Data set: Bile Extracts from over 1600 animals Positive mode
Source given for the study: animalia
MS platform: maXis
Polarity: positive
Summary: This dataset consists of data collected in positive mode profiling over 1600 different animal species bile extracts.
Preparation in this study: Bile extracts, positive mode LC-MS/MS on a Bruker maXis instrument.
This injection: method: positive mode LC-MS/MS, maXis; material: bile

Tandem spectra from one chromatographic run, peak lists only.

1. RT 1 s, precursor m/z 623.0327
289.9433/7
331.9540/12
351.9578/9
393.9681/21
413.9772/15
415.9699/12
455.9886/18
457.9866/7
475.9944/24
477.9889/36
540.0049/100
541.0082/14
558.0131/37
623.0313/97

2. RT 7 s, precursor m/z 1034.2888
189.0191/2
301.1047/2
301.1404/11
302.1437/3
413.2639/100
414.2664/21
415.2682/3
644.0048/3

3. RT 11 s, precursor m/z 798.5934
148.9650/3
149.0241/100
150.0265/13
166.9910/2
167.0351/34
168.0329/2
177.0111/2
279.1587/5
301.1403/8
391.2852/12
392.2841/4
413.1776/3
413.2658/69
414.2777/4

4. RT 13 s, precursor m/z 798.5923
148.9659/2
149.0238/100
150.0283/6
167.0343/28
168.0398/7
279.1467/6
279.1666/7
301.1351/6
353.0828/3
391.2802/8
392.2638/2
413.1779/5
413.2658/52
414.2923/2

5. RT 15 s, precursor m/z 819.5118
174.9374/19
190.9110/21
202.0656/12
226.9518/94
242.9240/100
258.8984/38
260.8947/13
272.9456/19
274.8782/14
362.9283/24
378.9077/22
394.8773/21
408.9190/15
429.2370/57

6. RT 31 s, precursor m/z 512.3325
149.0253/8
151.0217/5
158.1274/4
189.0123/13
296.0252/4
301.1003/4
301.1400/28
302.1488/12
325.0707/5
342.9052/4
413.2028/17
413.2635/100
414.2624/23
415.2790/11

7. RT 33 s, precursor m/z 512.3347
122.0576/5
125.0674/5
149.0197/8
166.0847/5
170.9920/6
189.0042/14
191.0220/6
238.0906/5
301.1397/36
337.1138/5
413.2674/100
414.1608/6
414.2768/32
415.2672/17

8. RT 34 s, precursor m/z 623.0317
289.9420/7
331.9507/12
351.9622/8
393.9710/26
413.9747/14
415.9701/12
455.9860/19
457.9814/8
475.9910/21
477.9864/37
540.0057/100
541.0078/12
558.0184/28
623.0333/90

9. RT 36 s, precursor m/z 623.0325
289.9439/8
331.9522/14
351.9587/11
391.9807/7
393.9677/24
413.9778/16
415.9733/14
455.9858/18
475.9938/23
477.9883/37
540.0056/94
541.0107/16
558.0153/34
623.0338/100

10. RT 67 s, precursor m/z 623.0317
289.9435/8
331.9518/12
351.9621/11
393.9710/21
413.9761/15
415.9688/13
455.9901/23
457.9897/7
475.9922/27
477.9877/37
540.0070/100
541.0104/14
558.0159/33
623.0311/90

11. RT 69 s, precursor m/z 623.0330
289.9424/7
331.9521/11
351.9625/9
393.9693/18
413.9759/13
415.9705/13
455.9874/18
457.9852/8
475.9879/19
477.9879/38
540.0050/100
541.0109/12
558.0145/32
623.0329/97

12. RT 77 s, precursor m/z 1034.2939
291.1149/2
301.1386/12
302.1325/2
406.9989/2
413.2645/100
414.2194/7
414.2662/31
415.2113/2
415.2607/6
454.2998/4
643.9883/5
848.9811/2
